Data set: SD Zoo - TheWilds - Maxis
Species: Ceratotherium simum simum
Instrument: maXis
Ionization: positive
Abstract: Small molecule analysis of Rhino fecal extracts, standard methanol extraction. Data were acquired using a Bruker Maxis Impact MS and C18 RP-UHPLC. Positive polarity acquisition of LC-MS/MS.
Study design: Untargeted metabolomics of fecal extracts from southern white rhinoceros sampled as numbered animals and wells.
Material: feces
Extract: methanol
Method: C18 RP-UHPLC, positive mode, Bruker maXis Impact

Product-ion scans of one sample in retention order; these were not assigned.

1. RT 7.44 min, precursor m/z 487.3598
strong (>30%): 487.3597
medium (5-30%): 133.1013 123.0416 149.0974 209.0795
weak (<5%): 265.1130 165.0530 177.0867 138.0680 267.1164

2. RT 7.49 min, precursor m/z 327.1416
strong (>30%): 186.2228 197.0805 139.0763 123.0790 303.1807 123.0406 183.0626 239.0857
medium (5-30%): 93.0708 189.0429

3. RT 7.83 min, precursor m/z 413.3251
strong (>30%): 413.3235
medium (5-30%): 209.0773 183.0611 111.0824 223.0924
weak (<5%): 177.0876 119.0831 137.0995 267.1190 255.1296

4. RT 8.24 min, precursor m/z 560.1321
strong (>30%): 560.1355 197.0789
medium (5-30%): 123.0405 137.0565 295.1484 311.1445 193.0857 237.1098 271.1181 235.1324

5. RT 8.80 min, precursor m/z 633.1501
strong (>30%): 633.1512
medium (5-30%): 123.0431 329.1579 197.0775 357.0692 255.1222 137.0568
weak (<5%): 313.1646 181.0846 226.9469

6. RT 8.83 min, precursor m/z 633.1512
strong (>30%): 633.1509
medium (5-30%): 237.1112 295.1500 137.0596 311.1464 327.1399 631.3138 357.0681 329.1584 181.0843

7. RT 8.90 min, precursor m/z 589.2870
strong (>30%): 587.5469
medium (5-30%): 181.0836 237.1092 197.0804 123.0422 255.1205 587.4889 587.3065 193.0830 137.0565

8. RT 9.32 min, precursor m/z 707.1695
strong (>30%): 707.1672
medium (5-30%): 137.0595 123.0417
weak (<5%): 237.1107 329.1556 197.0756 357.0668 255.1195 399.2068 293.1315

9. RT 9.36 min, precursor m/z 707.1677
strong (>30%): 707.1702
medium (5-30%): 123.0422 329.1600 237.1096 195.1039 255.1209 137.0562 705.4176 337.1625 307.1545

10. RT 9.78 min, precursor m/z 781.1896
strong (>30%): 781.1884
medium (5-30%): 237.1085 137.0571 123.0435 197.0795 223.0945 181.0817 251.1254 381.1816
weak (<5%): 369.1870

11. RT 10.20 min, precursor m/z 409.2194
strong (>30%): 237.1104 409.2221 179.0670 123.0415 195.0973
medium (5-30%): 181.0827 223.0936 295.1518 351.1783 209.0800

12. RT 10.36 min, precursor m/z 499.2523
strong (>30%): 181.0838 123.0419 237.1094 195.0999 295.1519 251.1258 179.0678 255.1210 235.1308 137.0560

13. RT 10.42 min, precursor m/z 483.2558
strong (>30%): 237.1104 123.0421 295.1524 181.0831 195.1002 235.1313 223.0953 179.0676
medium (5-30%): 251.1269 137.0575

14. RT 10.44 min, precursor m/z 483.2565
strong (>30%): 237.1105 295.1522 123.0422 181.0842 195.0987 223.0944 235.1313 483.2577 193.0835
medium (5-30%): 209.0790

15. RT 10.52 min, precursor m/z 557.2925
strong (>30%): 237.1094 123.0416 181.0844 195.0983 295.1526 311.1443 197.0793 309.1647 557.2870 235.1300

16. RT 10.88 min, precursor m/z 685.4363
strong (>30%): 685.4358
medium (5-30%): 237.1095 123.0425
weak (<5%): 181.0824 369.1902 255.1190 385.1866 311.1485 226.9513 137.0567

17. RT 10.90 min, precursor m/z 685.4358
strong (>30%): 685.4362
medium (5-30%): 137.0567 123.0421
weak (<5%): 181.0816 237.1121 329.1559 295.1484 369.1882 179.0685 311.1492

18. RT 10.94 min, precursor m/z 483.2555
strong (>30%): 237.1098 195.0997 295.1502 123.0420 181.0845 179.0692 193.0844 209.0791 121.0623 223.0941

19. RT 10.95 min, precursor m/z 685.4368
strong (>30%): 685.4368
weak (<5%): 123.0414 237.1111 197.0782 255.1211 195.0996 381.1892 137.0571 323.1454 311.1477

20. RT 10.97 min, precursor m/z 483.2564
strong (>30%): 237.1107 295.1515 123.0411 223.0943 181.0832 353.1960 195.0998 137.0577 235.1323 193.0836

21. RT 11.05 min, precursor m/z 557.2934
strong (>30%): 237.1093 123.0422 181.0846 295.1512 197.0786 223.0941 251.1268 158.9656 311.1485 195.0990

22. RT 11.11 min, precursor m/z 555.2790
strong (>30%): 237.1090 181.0842 123.0416 295.1544 555.2766 179.0685 195.1003 193.0834 137.0592 311.1511

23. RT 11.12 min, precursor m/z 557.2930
strong (>30%): 123.0420 181.0854 295.1514 195.1004 237.1098 226.9538 251.1267 255.1205 197.0788 158.9630

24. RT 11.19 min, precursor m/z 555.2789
strong (>30%): 123.0410 237.1087 195.0993 295.1502 181.0829 158.9639 209.0786 251.1235 197.0774 223.0928

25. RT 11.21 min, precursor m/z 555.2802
strong (>30%): 237.1110 181.0829 123.0410 195.0993 235.1308 295.1507 226.9537 251.1250 137.0580 555.2850

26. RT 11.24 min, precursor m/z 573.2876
strong (>30%): 123.0422 181.0845 237.1110 197.0783 195.0987 311.1464 137.0568 329.1557 251.1256 571.3051

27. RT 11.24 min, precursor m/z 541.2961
strong (>30%): 237.1097 283.2814 123.0417 195.0997 282.2792 295.1519 181.0830 197.0798 209.0786 539.2835

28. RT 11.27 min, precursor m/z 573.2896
strong (>30%): 123.0422 181.0840 195.1008 237.1114 197.0778 573.2955 137.0580
medium (5-30%): 295.1500 329.1601 255.1213

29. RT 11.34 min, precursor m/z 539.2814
strong (>30%): 282.2792 295.1525 237.1112 123.0418
medium (5-30%): 181.0842 195.0996 137.0580 539.2830 299.3089 209.0784

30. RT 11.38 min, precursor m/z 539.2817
strong (>30%): 282.2799 123.0414 237.1102 195.1004 295.1522 181.0852 539.2849 193.0842 251.1266
medium (5-30%): 223.0948
